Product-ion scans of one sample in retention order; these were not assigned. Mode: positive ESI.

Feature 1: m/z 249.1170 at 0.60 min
91.0222|0.06
139.0544|0.08
161.0682|0.13
183.0775|0.12
192.0069|0.06
207.0477|0.15
224.9247|0.06
225.0703|0.06
226.9300|0.09
249.1175|1.00

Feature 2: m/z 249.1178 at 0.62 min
91.0532|0.04
115.0053|0.05
124.9974|0.03
139.0509|0.04
161.0713|0.06
181.0376|0.12
189.0446|0.04
207.0516|0.12
230.1821|0.03
249.1177|1.00

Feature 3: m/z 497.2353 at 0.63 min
437.2333|0.11
495.2394|1.00
497.2334|0.54

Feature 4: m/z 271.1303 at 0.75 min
129.9657|0.07
171.1287|0.07
181.0376|0.13
184.0771|0.08
189.0440|0.09
207.0559|0.15
207.0887|0.09
225.0662|0.09
251.0823|0.16
271.1326|1.00

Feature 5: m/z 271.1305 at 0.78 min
152.0600|0.06
163.0309|0.06
171.1237|0.07
174.0732|0.05
183.0718|0.05
207.0523|0.20
209.0277|0.08
250.0397|0.05
256.8733|0.06
271.1313|1.00

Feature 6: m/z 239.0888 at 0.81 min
89.0598|0.16
159.0679|0.12
214.9210|0.15
233.7670|0.09
236.9783|0.10
239.0882|1.00

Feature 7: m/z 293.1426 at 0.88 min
145.0506|0.07
161.0625|0.11
175.0684|0.07
180.8946|0.06
182.9836|0.06
207.0506|0.17
227.1074|0.08
251.0753|0.08
254.9123|0.07
293.1453|1.00

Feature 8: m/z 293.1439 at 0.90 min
89.0594|0.12
107.0743|0.07
133.0780|0.08
161.0661|0.07
163.0259|0.10
189.0465|0.14
207.0524|0.14
233.0732|0.10
277.0894|0.09
293.1432|1.00

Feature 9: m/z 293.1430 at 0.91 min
161.0045|0.14
163.0300|0.28
165.1196|0.15
171.0702|0.19
189.0492|0.16
204.8765|0.18
218.1096|0.16
221.1389|0.17
233.0679|0.31
293.1468|1.00

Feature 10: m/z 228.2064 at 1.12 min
74.9540|0.21
97.9691|0.17
118.9830|0.12
128.9491|0.15
135.9433|0.24
146.9607|0.15
163.9424|0.20
181.9523|0.45
186.9563|0.27
204.9684|1.00

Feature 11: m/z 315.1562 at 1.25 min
89.0585|0.13
95.0252|0.16
161.0710|0.13
163.0286|0.33
166.0879|0.18
174.0683|0.13
175.0696|0.13
233.0674|0.19
277.0960|0.18
315.1567|1.00

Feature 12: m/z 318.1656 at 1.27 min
80.0538|0.04
111.0715|0.04
113.0368|0.04
125.0843|0.05
132.8884|0.05
133.0899|0.06
177.1173|0.04
271.1499|0.04
316.1605|0.10
318.1657|1.00

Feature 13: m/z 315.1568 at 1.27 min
89.0610|0.10
148.0603|0.10
156.1362|0.12
163.0291|0.09
181.0399|0.09
207.0533|0.15
233.0648|0.10
251.0782|0.35
277.0948|0.10
315.1547|1.00

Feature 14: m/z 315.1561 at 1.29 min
100.0515|0.06
161.0617|0.07
173.0847|0.08
183.0781|0.07
202.1140|0.05
205.0900|0.10
233.0733|0.07
251.0789|0.06
277.0868|0.10
315.1557|1.00

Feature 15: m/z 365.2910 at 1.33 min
149.0875|0.04
156.1370|0.32
157.1405|0.11
183.1510|1.00
184.1538|0.08
318.8825|0.04
323.8794|0.06
339.2221|0.05
363.2491|0.06

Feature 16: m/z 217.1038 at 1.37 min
81.0728|0.14
98.9751|0.06
113.9633|0.11
133.9245|0.12
140.9854|0.14
160.1333|0.11
169.9417|0.05
199.1311|0.14
217.1043|1.00

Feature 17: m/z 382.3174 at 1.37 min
156.1378|0.32
177.0234|0.09
183.1479|1.00
195.1092|0.09
237.9796|0.09
267.0547|0.09
271.3290|0.12
331.2198|0.21
350.3862|0.10
359.2432|0.11

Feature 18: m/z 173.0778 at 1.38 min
110.9786|0.16
122.0192|0.34
136.0708|0.25
148.9700|0.12
149.9639|0.16
150.0143|0.28
154.0779|0.17
155.0799|0.25
161.0875|0.25
173.0783|1.00

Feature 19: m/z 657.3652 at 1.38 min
240.1414|0.02
301.3058|0.02
341.2293|0.02
384.9954|0.02
394.0786|0.02
406.3194|0.02
431.8900|0.02
475.7747|0.03
487.7802|0.02
657.3703|1.00

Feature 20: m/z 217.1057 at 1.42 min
112.9758|0.10
133.9271|0.16
153.0010|0.09
173.0803|0.11
174.1925|0.11
189.9544|0.05
198.1826|0.13
201.9454|0.12
215.0760|0.12
217.1053|1.00

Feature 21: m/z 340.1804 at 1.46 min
116.9573|0.05
118.9716|0.05
135.1055|0.07
142.0534|0.10
229.0342|0.07
248.0566|0.11
274.8738|0.05
295.8701|0.06
330.2010|0.07
340.1766|1.00

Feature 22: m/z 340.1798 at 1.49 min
74.9346|0.07
102.0687|0.13
124.0800|0.07
133.0819|0.18
155.0969|0.06
163.0251|0.06
164.1039|0.06
165.0289|0.06
287.8956|0.08
340.1775|1.00

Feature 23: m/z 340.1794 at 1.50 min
89.0596|0.07
133.0858|0.05
144.1072|0.06
169.9977|0.05
206.0928|0.07
208.8887|0.05
248.2486|0.06
331.2092|0.09
338.1624|0.05
340.1796|1.00

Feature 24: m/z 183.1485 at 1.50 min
97.9700|0.28
113.9628|0.28
115.9763|0.10
131.9739|0.45
141.9573|0.52
156.1365|1.00
157.1420|0.12
159.9689|0.92
177.9787|0.33
183.1479|0.79

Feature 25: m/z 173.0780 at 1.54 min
90.9031|0.18
99.0056|0.14
113.9637|0.17
131.9313|0.14
132.0017|0.19
149.9372|0.33
150.0154|0.50
156.1370|0.16
167.9746|0.35
173.0804|1.00

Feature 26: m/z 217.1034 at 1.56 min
87.0396|0.07
89.0580|0.09
125.9571|0.08
151.9333|0.07
159.9701|0.11
202.1308|0.07
217.1064|1.00

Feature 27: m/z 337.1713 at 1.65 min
89.0591|0.14
124.0808|0.12
163.0353|0.18
166.0853|0.11
207.0524|0.16
225.0659|0.16
240.1132|0.12
251.0780|0.19
321.1205|0.20
337.1729|1.00

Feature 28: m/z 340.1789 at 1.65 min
89.0593|0.11
102.0691|0.04
133.0868|0.07
142.9889|0.03
177.1121|0.06
271.1625|0.03
279.1613|0.03
335.3447|0.03
338.1707|0.03
340.1812|1.00

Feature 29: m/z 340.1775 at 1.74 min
80.0551|0.03
89.0594|0.14
122.0642|0.03
131.0713|0.03
290.0367|0.04
331.2302|0.03
333.8766|0.03
337.6744|0.06
338.1711|0.10
340.1790|1.00

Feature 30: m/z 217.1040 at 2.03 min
144.9836|0.14
154.9698|0.11
169.9249|0.08
169.9459|0.12
174.9368|0.04
176.9789|0.10
193.0663|0.09
217.1027|1.00

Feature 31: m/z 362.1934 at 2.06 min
89.0618|0.06
133.0851|0.05
241.8111|0.05
273.1250|0.06
292.9039|0.05
307.8022|0.05
317.9324|0.05
336.3575|0.05
360.2008|0.05
362.1898|1.00

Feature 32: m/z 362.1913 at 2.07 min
89.0606|0.09
90.0616|0.05
133.0854|0.06
283.1727|0.03
316.3518|0.03
346.4215|0.03
351.7103|0.03
359.1842|0.03
360.6829|0.03
362.1918|1.00

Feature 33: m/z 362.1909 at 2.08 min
89.0581|0.08
168.9964|0.04
177.1101|0.05
250.8623|0.04
251.0807|0.04
263.8301|0.05
359.2442|0.04
359.6885|0.05
360.1968|0.10
362.1890|1.00

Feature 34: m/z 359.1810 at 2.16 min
89.0602|0.33
133.0586|0.09
133.0847|0.27
134.0911|0.08
166.0908|0.17
177.1120|0.07
196.0873|0.08
207.0503|0.07
263.0759|0.09
359.1827|1.00

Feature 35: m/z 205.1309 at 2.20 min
89.9373|0.05
114.9685|0.08
163.9389|0.08
165.9241|0.08
178.1224|0.25
179.1183|0.06
183.0697|0.09
186.9522|0.07
196.1292|0.10
205.1288|1.00

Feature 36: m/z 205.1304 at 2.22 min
95.0145|0.17
129.9547|0.12
135.9810|0.15
176.9665|0.13
181.9513|0.08
186.9497|0.05
187.1416|0.15
187.9274|0.05
205.1342|1.00

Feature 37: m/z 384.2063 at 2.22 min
89.0606|0.14
131.0748|0.04
133.0844|0.04
144.9088|0.03
166.0880|0.03
210.1149|0.04
247.1010|0.03
378.0699|0.03
381.6908|0.03
384.2046|1.00

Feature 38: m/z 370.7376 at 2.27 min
80.0547|0.15
87.0426|0.23
89.0591|1.00
90.0636|0.21
102.0664|0.25
133.0874|0.89
177.1111|0.33
188.1026|0.18
206.0941|0.14
309.1926|0.17

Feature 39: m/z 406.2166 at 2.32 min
80.0542|0.02
89.0599|0.08
90.0649|0.02
102.0667|0.02
133.0851|0.08
144.0777|0.04
166.0903|0.06
403.7104|0.05
404.2047|0.03
406.2166|1.00

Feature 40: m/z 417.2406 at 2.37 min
87.0447|0.18
89.0597|1.00
124.0814|0.31
133.0840|0.89
144.0780|0.60
146.0948|0.11
166.0889|0.18
177.1147|0.22
188.1005|0.16
210.1149|0.11

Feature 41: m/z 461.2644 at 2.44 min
89.0587|0.72
117.0907|0.10
133.0849|1.00
134.0878|0.17
144.0763|0.42
166.0897|0.13
177.1099|0.32
188.1015|0.28
210.1214|0.09
283.1709|0.12

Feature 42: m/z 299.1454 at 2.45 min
107.0480|0.11
119.9573|0.10
145.0078|0.12
145.0305|0.10
201.0434|0.11
234.0138|0.13
245.9560|0.16
267.1445|0.13
273.0578|0.13
299.1447|1.00

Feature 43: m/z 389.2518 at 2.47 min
122.0595|0.08
125.0585|0.07
133.1005|0.08
137.0590|0.08
149.0315|0.09
223.0858|0.08
270.8078|0.07
299.1295|0.09
387.1265|0.07
389.2509|1.00

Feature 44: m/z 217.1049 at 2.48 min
83.9778|0.15
97.0674|0.20
105.9322|0.14
133.9224|0.12
166.0570|0.16
173.0805|0.09
183.0289|0.14
198.1460|0.10
212.9504|0.13
217.1032|1.00

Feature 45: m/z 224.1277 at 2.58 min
96.0429|0.19
109.1009|0.13
115.0555|0.12
120.0803|0.15
150.1302|0.20
154.9361|0.12
194.0777|0.17
198.1423|0.13
209.0619|0.12
224.1293|1.00

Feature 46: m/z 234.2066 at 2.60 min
97.0653|0.03
122.0827|0.05
149.0347|0.02
180.0219|0.03
186.1842|0.15
188.1194|0.03
189.0200|0.02
194.0396|0.03
211.9315|0.02
234.2075|1.00

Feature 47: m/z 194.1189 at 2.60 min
129.0660|0.09
135.1177|0.11
153.1034|0.08
178.0808|0.07
190.9937|0.07
194.1168|1.00

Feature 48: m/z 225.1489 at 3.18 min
115.0502|0.11
124.0508|0.09
141.1294|0.08
165.0567|0.09
184.2121|0.10
201.9719|0.10
211.1306|0.10
225.1488|1.00

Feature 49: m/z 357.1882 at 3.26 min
95.0831|0.01
133.0950|0.02
141.0350|0.01
174.0634|0.02
231.0859|0.02
250.1966|0.02
277.0067|0.02
341.0125|0.02
355.2471|0.12
357.1884|1.00

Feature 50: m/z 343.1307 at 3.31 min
140.1084|0.16
195.1746|0.14
240.2330|0.82
241.2348|0.20
245.0772|0.15
280.2385|0.15
295.7296|0.15
330.0068|0.13
341.1896|0.21
343.1317|1.00

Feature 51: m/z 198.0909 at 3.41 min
105.0549|0.09
109.0628|0.07
128.0482|0.11
128.0685|0.05
142.0639|0.13
154.0652|0.15
164.0623|0.09
169.0917|0.11
180.0796|0.06
198.0927|1.00

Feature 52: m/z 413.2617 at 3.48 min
119.0865|0.11
175.1479|0.18
411.1971|0.06
411.2496|1.00
413.2579|0.15

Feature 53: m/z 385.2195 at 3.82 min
79.0533|0.01
169.1094|0.01
171.0075|0.01
241.2022|0.01
245.1080|0.01
291.1947|0.01
327.2099|0.01
327.9659|0.01
342.2175|0.02
385.2198|1.00

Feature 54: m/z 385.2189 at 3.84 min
81.0681|0.03
87.0483|0.03
131.0821|0.04
149.1296|0.05
181.1252|0.03
187.0892|0.04
203.1798|0.04
383.1431|0.05
383.1970|0.03
385.2183|1.00

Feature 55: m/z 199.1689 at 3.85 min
146.9667|0.08
154.0936|0.03
165.5852|0.11
199.1693|1.00

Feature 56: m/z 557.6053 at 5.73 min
133.1438|0.01
275.2308|0.02
301.2564|0.01
319.2690|0.05
320.2785|0.01
499.5736|0.04
500.5763|0.02
513.5663|0.02
554.5922|0.02
557.6051|1.00

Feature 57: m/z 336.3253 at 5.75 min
150.1237|0.12
152.1393|0.05
194.1242|0.06
195.1313|0.13
224.1757|0.84
225.1792|0.07
336.3251|1.00

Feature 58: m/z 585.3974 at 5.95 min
85.0254|0.01
105.9933|0.01
257.2614|0.01
319.9034|0.01
331.1777|0.01
344.3128|0.01
352.2579|0.01
403.3779|0.01
583.3613|0.02
585.3967|1.00

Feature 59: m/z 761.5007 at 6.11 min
311.2961|0.02
312.2982|0.02
759.4896|0.36
761.4993|1.00

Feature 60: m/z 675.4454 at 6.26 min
171.1379|1.00
227.2000|0.98
228.2036|0.07
673.4501|0.40
675.4479|0.20

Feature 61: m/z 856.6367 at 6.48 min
171.1378|0.93
172.1413|0.09
255.2318|1.00
256.2351|0.12
853.6728|0.08
856.6385|0.57

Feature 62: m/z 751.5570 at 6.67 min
171.1378|0.27
199.1691|0.99
200.1724|0.12
227.2002|1.00
228.2038|0.13
255.2314|0.26
256.2346|0.05

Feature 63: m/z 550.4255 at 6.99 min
225.1225|0.04
311.2942|1.00
312.2965|0.15

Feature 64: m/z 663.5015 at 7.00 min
171.1374|0.91
172.1407|0.13
199.1689|0.05
227.2011|0.05
255.2310|1.00
256.2346|0.14

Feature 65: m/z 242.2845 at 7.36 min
160.0962|1.00
240.1476|0.94

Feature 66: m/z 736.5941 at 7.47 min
143.1055|0.03
199.1673|0.03
227.2009|0.41
228.2036|0.06
255.2301|0.03
311.2953|0.03
367.3575|0.03
736.5944|1.00

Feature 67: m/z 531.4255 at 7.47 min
171.1384|0.68
172.1418|0.06
199.1690|0.29
200.1737|0.10
227.1989|0.34
228.1983|0.05
255.1900|0.04
255.2328|1.00
256.2337|0.14
529.4103|0.04

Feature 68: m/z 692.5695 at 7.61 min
135.1129|0.02
143.1046|0.04
227.1995|0.44
228.2047|0.04
279.1396|0.02
311.2961|0.06
414.3011|0.05
692.5681|1.00

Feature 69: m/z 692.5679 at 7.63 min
107.0838|0.02
143.1052|0.09
171.1400|0.03
199.1708|0.02
227.2003|0.36
228.2038|0.07
311.2961|0.10
391.2710|0.04
414.3003|0.06
692.5679|1.00

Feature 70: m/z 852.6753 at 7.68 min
171.1381|0.10
172.1402|0.02
227.2002|0.19
228.2042|0.04
255.2313|0.24
256.2341|0.04
311.2940|0.13
312.3001|0.03
848.5653|0.02
852.6753|1.00

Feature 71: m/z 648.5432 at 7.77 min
143.1057|0.12
219.2083|0.04
227.2006|0.62
228.2045|0.04
283.2640|0.04
285.2433|0.05
311.3002|0.09
388.2630|0.04
645.8795|0.04
648.5378|1.00

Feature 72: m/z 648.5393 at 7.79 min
87.0433|0.05
227.2000|0.58
228.2079|0.09
234.9789|0.05
255.2325|0.06
265.2548|0.04
271.2403|0.04
283.2603|0.06
424.4096|0.05
648.5436|1.00

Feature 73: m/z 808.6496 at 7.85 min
199.1698|0.10
227.1995|0.16
255.2301|0.18
256.2375|0.04
283.2628|0.13
284.2672|0.04
311.2916|0.10
312.2964|0.03
352.1811|0.04
808.6506|1.00

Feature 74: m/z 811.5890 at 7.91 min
199.1694|0.06
309.2789|0.06
310.2838|0.04
808.6473|0.08
809.6483|1.00
811.5898|0.93

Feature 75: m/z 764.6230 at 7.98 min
85.1002|0.01
199.1656|0.01
227.1996|0.15
228.1990|0.01
255.2304|0.13
256.2360|0.02
283.2641|0.02
311.3004|0.01
761.5332|0.01
764.6241|1.00

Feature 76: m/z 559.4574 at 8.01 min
81.0694|0.08
171.1367|0.58
172.1401|0.07
199.1712|0.17
227.2011|1.00
228.2044|0.14
252.2703|0.07
255.2349|0.10
283.2606|0.77
556.5341|0.06

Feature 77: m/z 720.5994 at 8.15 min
199.1707|0.11
227.1994|0.10
228.2035|0.04
255.2310|0.28
283.2605|0.07
309.2833|0.10
311.2952|0.07
395.3879|0.09
396.3959|0.05
720.6005|1.00

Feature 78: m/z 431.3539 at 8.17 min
98.9844|1.00
116.9957|0.09
137.0572|0.09
151.0722|0.17
165.0936|0.36
167.0693|0.33
179.0694|0.11
207.1001|0.11
429.3766|0.15
431.3525|0.46

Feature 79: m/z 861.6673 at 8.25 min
227.2000|1.00
228.2028|0.10
309.2787|0.86
310.2816|0.15
857.6347|0.40
858.6359|0.33
859.6359|0.10

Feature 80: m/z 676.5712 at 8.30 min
177.0941|0.03
227.1970|0.22
255.2321|0.27
256.2441|0.06
282.2859|0.04
309.2820|0.10
311.2906|0.04
422.3166|0.03
435.1887|0.03
676.5719|1.00

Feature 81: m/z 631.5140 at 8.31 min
199.1696|0.12
227.2004|0.97
228.2039|0.13
255.2315|1.00
256.2354|0.17
283.2631|0.13

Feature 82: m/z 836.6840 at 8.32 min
227.2002|0.47
228.2053|0.06
255.2313|0.11
283.2638|0.20
284.2682|0.04
309.2781|0.19
310.2813|0.04
832.7244|0.03
834.6700|0.10
836.6813|1.00

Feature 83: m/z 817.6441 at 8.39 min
227.2003|1.00
228.2030|0.11
309.2792|0.78
310.2821|0.14
813.6056|0.59
814.6089|0.52
815.6136|0.12

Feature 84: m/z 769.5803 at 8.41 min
227.2017|0.01
238.0695|0.01
255.2305|0.02
256.2361|0.03
283.2620|0.03
284.2653|0.02
541.3788|0.01
765.6213|0.01
766.6251|0.01
769.5807|1.00

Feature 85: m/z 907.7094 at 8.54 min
227.2001|0.39
228.2035|0.05
255.2314|1.00
256.2348|0.16
283.2623|0.95
284.2662|0.21
311.2933|0.36
312.2979|0.09

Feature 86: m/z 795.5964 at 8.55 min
87.0456|0.04
227.2028|0.03
228.2004|0.07
513.3467|0.03
791.5123|0.02
791.6442|0.04
792.6494|0.04
793.4843|0.03
793.6572|0.02
795.5936|1.00

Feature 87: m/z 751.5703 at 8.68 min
227.2037|0.02
228.2035|0.01
310.2809|0.02
311.2904|0.01
551.3938|0.01
737.0411|0.01
747.6190|0.01
748.6345|0.01
749.6381|0.01
751.5703|1.00

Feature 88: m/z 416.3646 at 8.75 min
123.0798|0.06
150.0670|0.08
151.0752|0.70
152.0805|0.07
177.0907|0.06
191.1063|0.14
205.1222|0.04
416.3644|1.00

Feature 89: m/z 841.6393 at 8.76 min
227.2014|0.02
255.2310|0.06
256.2343|0.02
283.2629|0.04
284.2659|0.03
311.2938|0.02
312.2980|0.01
837.6891|0.05
838.6957|0.02
841.6370|1.00

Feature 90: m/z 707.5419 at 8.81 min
227.2008|0.02
228.2016|0.01
283.2631|0.01
309.2743|0.01
322.1687|0.01
704.5383|0.02
704.6023|0.04
705.5492|0.02
705.6058|0.02
707.5424|1.00

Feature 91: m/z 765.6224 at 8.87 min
87.0439|0.01
283.2714|0.01
284.2700|0.01
309.2845|0.01
311.2949|0.03
763.5151|0.01
765.6213|1.00

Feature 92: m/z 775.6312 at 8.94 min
227.1995|0.43
228.2038|0.07
255.2316|0.96
256.2339|0.16
283.2630|1.00
284.2657|0.15
311.2932|0.44
312.2976|0.09

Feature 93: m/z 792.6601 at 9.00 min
227.2007|0.96
228.2058|0.25
255.2337|0.39
256.2357|0.09
283.2596|0.22
305.1888|0.10
311.2939|1.00
312.2983|0.26
511.3580|0.09
792.6554|0.59

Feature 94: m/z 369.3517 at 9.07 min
111.1170|0.12
120.0867|0.14
149.1319|0.12
151.1499|0.16
161.1302|0.12
215.1774|0.15
255.0587|0.17
302.2456|0.12
367.3718|0.13
369.3467|1.00

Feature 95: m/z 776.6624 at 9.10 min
227.1988|0.06
255.2318|0.31
256.2364|0.03
283.2611|0.13
309.2787|0.16
310.2798|0.02
311.2965|0.09
774.5404|0.02
774.6508|0.07
776.6573|1.00

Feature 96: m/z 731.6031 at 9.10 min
227.1990|0.71
228.2055|0.09
255.2319|0.80
256.2336|0.15
283.2628|1.00
284.2657|0.17
311.2935|0.74
312.2971|0.21

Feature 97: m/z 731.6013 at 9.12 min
227.2002|0.93
228.2029|0.17
255.2312|0.80
256.2336|0.13
283.2628|0.81
284.2661|0.19
311.2934|1.00
312.2975|0.20

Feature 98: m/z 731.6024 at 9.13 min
227.1998|0.81
228.2046|0.08
255.2311|0.52
256.2313|0.07
283.2631|0.52
284.2669|0.13
311.2941|1.00
312.2978|0.13

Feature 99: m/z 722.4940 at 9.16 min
327.0791|0.30
383.1432|0.15
439.2049|0.39
495.2683|0.79
496.2733|0.23
551.3320|0.17
607.3935|0.33
663.4562|1.00
664.4575|0.50
685.4356|0.14

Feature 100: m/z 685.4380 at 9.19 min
227.2008|0.01
311.2950|0.02
312.3002|0.02
439.1899|0.01
440.1994|0.03
497.2348|0.01
665.4559|0.02
666.4869|0.01
683.4388|0.01
685.4390|1.00

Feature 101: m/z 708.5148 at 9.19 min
327.0791|0.29
383.1417|0.19
439.2038|0.32
495.2671|0.67
496.2733|0.13
551.3320|0.22
607.3956|0.19
663.4544|1.00
664.4601|0.42
708.5124|0.15

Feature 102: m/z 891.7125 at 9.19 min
255.2323|0.11
283.2639|1.00
284.2666|0.17
311.2951|0.11

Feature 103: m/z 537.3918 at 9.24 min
281.2929|0.25
282.2790|0.94
283.2858|0.17
299.3056|0.39
535.3008|0.04
537.3958|1.00

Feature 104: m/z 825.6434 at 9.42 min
283.2654|0.03
284.2662|0.03
569.4026|0.01
821.6859|0.01
822.6859|0.01
825.6430|1.00

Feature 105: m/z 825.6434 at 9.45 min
283.2622|0.04
284.2649|0.03
569.4010|0.01
821.6926|0.01
822.6890|0.01
825.6428|1.00

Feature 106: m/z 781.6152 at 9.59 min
283.2619|0.01
284.2683|0.02
525.3773|0.01
781.6166|1.00

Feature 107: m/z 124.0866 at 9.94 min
123.0889|0.13
123.9637|0.04
124.0858|1.00

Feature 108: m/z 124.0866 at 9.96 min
123.0904|0.37
124.0873|1.00

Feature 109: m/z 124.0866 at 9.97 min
107.0593|0.05
124.0869|1.00

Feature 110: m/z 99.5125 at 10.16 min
88.0036|0.32
96.0069|0.14
97.0095|1.00
98.0095|0.16

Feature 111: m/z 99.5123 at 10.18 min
87.0054|0.20
88.0014|0.21
96.0102|0.08
97.0092|1.00
98.0075|0.26

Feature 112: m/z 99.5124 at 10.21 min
77.9970|0.04
79.9993|0.04
87.0039|0.65
88.0053|0.31
89.0057|0.08
90.9470|0.07
96.0094|0.63
97.0098|1.00
98.0059|0.16

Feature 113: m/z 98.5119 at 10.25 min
87.0050|0.34
87.0931|0.09
87.9939|0.08
88.0229|0.12
88.9461|0.07
94.9432|0.09
96.0088|1.00
97.0064|0.09

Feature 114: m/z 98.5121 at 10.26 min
77.9963|0.04
86.0055|0.05
87.0034|0.47
93.0077|0.05
95.0099|0.14
96.0088|1.00

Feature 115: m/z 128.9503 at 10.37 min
78.9944|0.11
88.9668|0.13
90.9467|0.09
96.9587|0.09
113.9609|0.14
114.9718|1.00
118.9419|0.10
124.9660|0.19
128.9520|0.87

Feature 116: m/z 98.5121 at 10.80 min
77.9979|0.06
87.0051|0.58
90.9465|0.12
96.0089|1.00
97.0085|0.09

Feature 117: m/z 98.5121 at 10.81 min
77.9993|0.11
87.0040|0.62
88.9675|0.05
95.0109|0.14
96.0097|1.00

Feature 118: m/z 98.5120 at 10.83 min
74.9504|0.05
86.0073|0.21
87.0033|1.00
87.0353|0.08
87.0751|0.08
87.1188|0.08
95.0122|0.13
96.0087|0.35
97.0085|0.06

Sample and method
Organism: Homo sapiens
MS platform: maXis
Study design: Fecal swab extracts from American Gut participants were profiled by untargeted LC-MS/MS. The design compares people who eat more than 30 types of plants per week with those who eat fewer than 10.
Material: feces (swab extract)
Extract: 90% ethanol-water
Project: AMG Veg 500 09222016
Accession: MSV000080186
